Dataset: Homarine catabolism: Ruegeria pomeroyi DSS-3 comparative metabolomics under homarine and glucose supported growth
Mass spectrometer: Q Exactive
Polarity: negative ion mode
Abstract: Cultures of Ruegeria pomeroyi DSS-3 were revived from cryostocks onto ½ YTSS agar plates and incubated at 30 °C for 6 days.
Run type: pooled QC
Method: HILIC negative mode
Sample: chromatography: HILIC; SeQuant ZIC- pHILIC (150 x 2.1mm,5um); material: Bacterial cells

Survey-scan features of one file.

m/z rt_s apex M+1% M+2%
152.046 445 1.4e5 - -
184.062 445 1.4e5 - -
185.082 445 1.4e5 - -
93.008 445 1.2e5 - -
162.078 445 1.2e5 - -
127.050 445 1.2e5 - -
370.868 445 1.1e5 - -
113.034 445 9.2e4 - -
61.002 445 8.6e4 - -
242.104 445 7.9e4 - -
140.045 445 7.8e4 - -
72.992 445 7.4e4 - -
88.987 445 7.0e4 - -
146.045 445 5.7e4 - -
87.019 445 4.5e4 - -
152.034 445 3.9e4 - -
131.083 447 1.1e5 - -
214.081 448 1.2e5 - -
115.039 448 4.9e4 - -
206.046 448 4.0e4 - -
194.939 450 1.8e5 - -
134.972 450 4.9e4 - -
173.957 451 3.2e5 - -
174.954 451 2.2e5 - -
61.017 451 1.3e5 - -
130.086 451 3.8e4 - -
168.049 452 7.4e4 - -
234.921 452 7.2e4 - -
235.953 453 1.5e5 - -
292.891 453 1.5e5 - -
170.996 453 1.0e5 - -
311.169 453 4.1e4 - -
283.637 453 4.1e4 - -
311.902 454 4.9e4 - -
194.905 456 2.6e5 - -
155.946 456 1.2e5 - -
313.931 456 1.1e5 - -
233.924 456 8.2e4 - -
164.034 456 6.5e4 - -
293.891 456 4.7e4 - -
238.128 456 4.4e4 - -
310.902 457 2.3e5 - -
208.934 457 6.6e4 - -
136.051 458 4.0e5 - -
68.013 458 3.7e5 - -
134.035 458 3.6e5 - -
133.051 458 3.5e5 - -
148.051 458 3.4e5 - -
122.035 458 3.0e5 - -
179.057 458 2.9e5 - -
135.067 458 2.9e5 - -
124.050 458 2.6e5 - -
175.062 458 2.4e5 - -
95.024 458 2.3e5 - -
147.067 458 2.1e5 - -
108.019 458 1.9e5 - -
149.046 458 1.7e5 - -
162.066 458 1.7e5 - -
96.959 458 1.6e5 - -
84.019 458 1.5e5 - -
96.008 458 1.4e5 - -
97.039 458 1.4e5 - -
161.046 458 1.3e5 - -
67.029 458 1.1e5 - -
164.046 458 8.9e4 - -
94.029 458 8.5e4 - -
90.970 458 8.2e4 - -
135.055 458 7.6e4 - -
112.014 458 7.0e4 - -
162.078 458 7.0e4 - -
133.040 458 6.0e4 - -
98.035 458 5.1e4 - -
138.030 458 5.0e4 - -
99.055 458 5.0e4 - -
110.024 458 4.6e4 - -
87.019 458 4.5e4 - -
151.050 458 3.8e4 - -
61.016 458 1.6e5 - -
122.966 460 4.2e4 - -
107.043 461 2.0e5 - -
90.009 461 6.8e4 - -
128.009 461 3.8e4 - -
138.066 464 2.0e5 - -
76.987 464 8.1e4 - -
410.837 465 1.2e5 - -
334.856 465 4.7e4 - -
92.024 467 4.3e5 - -
120.056 467 3.9e5 - -
131.035 467 3.5e5 - -
163.062 467 3.2e5 - -
150.066 467 3.0e5 - -
157.051 467 2.9e5 - -
118.040 467 2.9e5 - -
123.055 467 2.8e5 - -
171.067 467 2.7e5 - -
130.040 467 2.6e5 - -
186.078 467 2.6e5 - -
147.067 467 2.5e5 - -
159.067 467 2.2e5 - -
111.055 467 1.8e5 - -
